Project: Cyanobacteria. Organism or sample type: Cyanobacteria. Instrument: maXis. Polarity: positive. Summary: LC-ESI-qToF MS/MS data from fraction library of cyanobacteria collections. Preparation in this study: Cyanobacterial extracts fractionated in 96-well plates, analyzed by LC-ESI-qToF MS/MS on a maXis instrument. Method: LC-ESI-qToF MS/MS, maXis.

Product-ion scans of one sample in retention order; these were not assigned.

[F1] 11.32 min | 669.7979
121.1001 ... 22 / 125.0690 ... 23 / 251.1336 ... 23 / 266.3086 ... 24 / 268.2702 ... 23 / 287.2288 ... 21 / 332.0508 ... 21 / 362.9267 ... 45 / 363.9342 ... 25 / 369.2644 ... 32 / 374.3822 ... 23 / 414.0092 ... 22 / 430.9061 ... 34 / 563.1646 ... 23 / 602.4891 ... 23 / 622.3939 ... 22 / 626.3116 ... 21 / 631.2162 ... 24 / 638.3197 ... 21 / 653.4749 ... 25 / 666.4202 ... 31 / 667.3273 ... 44 / 667.4107 ... 100 / 667.4814 ... 45 / 667.5241 ... 60 / 667.9230 ... 23 / 667.9984 ... 23 / 669.8058 ... 21

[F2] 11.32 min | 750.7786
158.9645 ... 8 / 163.0183 ... 8 / 216.1019 ... 8 / 218.0426 ... 7 / 226.9557 ... 8 / 230.9169 ... 8 / 372.3522 ... 7 / 412.3820 ... 8 / 425.1151 ... 9 / 441.3914 ... 7 / 442.4059 ... 18 / 456.8363 ... 8 / 460.3260 ... 8 / 494.5697 ... 16 / 508.5837 ... 7 / 526.2830 ... 8 / 629.1932 ... 11 / 637.2896 ... 7 / 679.4523 ... 8 / 684.3750 ... 7 / 693.3312 ... 14 / 694.3384 ... 8 / 695.3350 ... 13 / 695.3873 ... 10 / 709.3760 ... 100 / 710.3841 ... 59 / 711.3799 ... 63 / 712.3750 ... 12 / 746.7930 ... 8 / 746.8446 ... 27 / 747.2266 ... 9 / 747.4999 ... 36 / 747.8441 ... 39 / 748.4991 ... 18 / 748.5684 ... 14 / 749.1388 ... 9

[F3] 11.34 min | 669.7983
156.0797 ... 30 / 162.0926 ... 27 / 226.9485 ... 100 / 243.9433 ... 31 / 252.2104 ... 27 / 283.2605 ... 49 / 313.2712 ... 28 / 353.9078 ... 26 / 360.3653 ... 42 / 362.9276 ... 73 / 369.2623 ... 38 / 430.9132 ... 40 / 487.2852 ... 38 / 498.9033 ... 36 / 566.8878 ... 31 / 573.6588 ... 28 / 587.3069 ... 33 / 602.4384 ... 35 / 607.3713 ... 27 / 617.4260 ... 27 / 644.3322 ... 40 / 652.3523 ... 29 / 654.8550 ... 27 / 655.5936 ... 28 / 665.9509 ... 28 / 666.2636 ... 26 / 666.4189 ... 42 / 666.9879 ... 53 / 667.1427 ... 35 / 667.2596 ... 54 / 667.2990 ... 43 / 667.3347 ... 28 / 667.4299 ... 30 / 667.5001 ... 37 / 667.6790 ... 37 / 667.9799 ... 27

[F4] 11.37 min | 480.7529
174.9301 ... 14 / 228.2301 ... 13 / 229.2410 ... 17 / 250.1797 ... 13 / 254.2941 ... 11 / 256.2621 ... 100 / 256.2971 ... 13 / 258.2694 ... 16 / 284.2956 ... 13 / 285.3005 ... 12 / 390.9400 ... 13 / 428.8124 ... 16 / 437.1384 ... 12 / 441.3021 ... 14 / 454.3826 ... 12 / 459.3160 ... 14 / 464.5063 ... 11 / 476.4059 ... 14 / 478.2904 ... 12 / 478.3551 ... 12 / 478.3911 ... 9 / 479.0174 ... 7 / 479.2388 ... 10

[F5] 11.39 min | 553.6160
109.1010 ... 2 / 149.1266 ... 2 / 203.1771 ... 2 / 212.1426 ... 2 / 228.2252 ... 2 / 248.1977 ... 2 / 261.2280 ... 2 / 309.1143 ... 2 / 313.2961 ... 2 / 400.6978 ... 2 / 419.6813 ... 2 / 441.2168 ... 5 / 442.2202 ... 4 / 482.2607 ... 2 / 497.2784 ... 100 / 497.3561 ... 3 / 498.2812 ... 34 / 498.4402 ... 2 / 498.5014 ... 2 / 499.2869 ... 3 / 513.3012 ... 3 / 532.4583 ... 2 / 533.4948 ... 2 / 550.4887 ... 5 / 550.6235 ... 5 / 550.6967 ... 2 / 551.0459 ... 3 / 551.1754 ... 2 / 551.2959 ... 3 / 551.3458 ... 3 / 551.4822 ... 8 / 551.6260 ... 2 / 551.8249 ... 2 / 553.6157 ... 3

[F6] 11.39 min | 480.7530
54.0577 ... 56 / 168.0180 ... 49 / 184.9407 ... 53 / 191.1672 ... 50 / 196.2042 ... 50 / 226.9494 ... 62 / 228.2260 ... 57 / 244.2886 ... 53 / 249.0794 ... 49 / 253.1341 ... 58 / 256.2659 ... 100 / 258.2794 ... 57 / 260.1274 ... 72 / 265.1254 ... 50 / 299.3049 ... 51 / 312.3213 ... 85 / 325.8297 ... 50 / 327.9346 ... 54 / 350.9235 ... 56 / 359.7262 ... 50 / 396.8833 ... 51 / 411.1205 ... 51 / 423.0059 ... 56 / 456.8416 ... 69 / 464.5104 ... 51 / 466.4349 ... 58 / 477.2737 ... 49 / 477.8488 ... 51 / 478.1924 ... 65 / 478.2360 ... 53 / 478.4100 ... 54 / 478.8163 ... 50 / 479.0500 ... 78

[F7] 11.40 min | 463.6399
123.0415 ... 87 / 139.0232 ... 70 / 149.9783 ... 92 / 158.9590 ... 55 / 179.9980 ... 100 / 220.2109 ... 72 / 226.9499 ... 91 / 243.1113 ... 85 / 258.1319 ... 85 / 270.3116 ... 70 / 280.1452 ... 91 / 322.0555 ... 74 / 327.1496 ... 74 / 352.9691 ... 77 / 428.7216 ... 94 / 461.2454 ... 72 / 461.3052 ... 68 / 461.3736 ... 87

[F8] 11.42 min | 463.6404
146.8537 ... 43 / 155.0647 ... 69 / 158.9616 ... 100 / 171.1167 ... 53 / 217.1214 ... 67 / 226.9499 ... 75 / 228.2252 ... 45 / 230.1168 ... 69 / 237.2401 ... 64 / 242.2867 ... 43 / 243.9434 ... 43 / 259.1302 ... 54 / 270.3183 ... 45 / 271.0710 ... 47 / 294.9387 ... 51 / 310.6636 ... 48 / 313.1833 ... 57 / 325.0547 ... 47 / 326.8833 ... 42 / 393.2014 ... 43 / 461.3094 ... 59 / 461.3575 ... 33 / 461.8097 ... 43 / 462.0587 ... 43

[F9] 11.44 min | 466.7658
135.1141 ... 58 / 214.2543 ... 44 / 242.2814 ... 49 / 265.9537 ... 70 / 284.8195 ... 46 / 319.2935 ... 44 / 367.2022 ... 48 / 390.3374 ... 56 / 408.2280 ... 47 / 463.1994 ... 51 / 463.2936 ... 53 / 463.7863 ... 100 / 464.3045 ... 67 / 464.4118 ... 34 / 464.5140 ... 97 / 465.2401 ... 51

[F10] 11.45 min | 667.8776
131.0764 ... 34 / 133.8772 ... 42 / 142.9423 ... 36 / 149.8732 ... 45 / 151.1572 ... 45 / 156.9881 ... 34 / 158.9588 ... 44 / 159.9664 ... 39 / 222.8907 ... 35 / 226.9503 ... 90 / 276.2249 ... 35 / 277.1483 ... 36 / 277.2212 ... 41 / 286.8513 ... 35 / 287.1345 ... 45 / 311.2892 ... 51 / 315.1577 ... 39 / 315.2072 ... 41 / 343.2274 ... 39 / 360.3510 ... 100 / 362.2206 ... 45 / 362.9289 ... 90 / 377.2637 ... 36 / 430.9083 ... 51 / 439.5078 ... 34 / 500.3947 ... 40 / 549.2822 ... 49 / 563.4717 ... 44 / 612.3240 ... 39 / 615.6218 ... 34 / 624.5104 ... 40 / 664.9388 ... 39 / 665.3967 ... 56 / 665.5449 ... 39

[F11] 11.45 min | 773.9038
111.0904 ... 23 / 122.0974 ... 31 / 131.0627 ... 24 / 149.0121 ... 27 / 158.9603 ... 46 / 164.9135 ... 41 / 167.0756 ... 45 / 194.9933 ... 23 / 226.9526 ... 27 / 241.1850 ... 27 / 301.1729 ... 28 / 354.2687 ... 26 / 452.4301 ... 54 / 456.1690 ... 24 / 457.1895 ... 27 / 466.4012 ... 32 / 467.4084 ... 24 / 493.2750 ... 52 / 495.2910 ... 52 / 498.9107 ... 33 / 521.3071 ... 65 / 522.5987 ... 60 / 566.8965 ... 27 / 569.4498 ... 37 / 571.3340 ... 27 / 634.3997 ... 46 / 686.8820 ... 25 / 694.1445 ... 24 / 707.3156 ... 25 / 738.2674 ... 24 / 770.4683 ... 58 / 770.6852 ... 36 / 771.4905 ... 100 / 771.5688 ... 41 / 771.8443 ... 25 / 772.1701 ... 27

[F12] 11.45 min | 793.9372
140.1371 ... 41 / 146.1166 ... 40 / 158.0244 ... 47 / 165.0187 ... 54 / 172.1200 ... 41 / 173.0584 ... 39 / 178.1152 ... 49 / 226.9487 ... 39 / 243.0798 ... 41 / 251.2535 ... 43 / 267.1016 ... 41 / 341.0963 ... 46 / 385.3203 ... 68 / 454.3010 ... 46 / 464.4379 ... 40 / 465.3216 ... 40 / 466.4353 ... 100 / 468.4620 ... 45 / 481.1504 ... 39 / 483.4383 ... 43 / 488.4536 ... 44 / 493.4311 ... 50 / 494.5544 ... 43 / 497.3007 ... 67 / 519.3269 ... 54 / 534.4396 ... 39 / 616.0513 ... 46 / 651.3353 ... 43 / 664.3837 ... 64 / 694.4748 ... 41 / 696.4005 ... 46 / 703.5125 ... 53 / 722.4849 ... 54 / 772.5544 ... 39 / 790.5078 ... 99 / 791.5173 ... 75
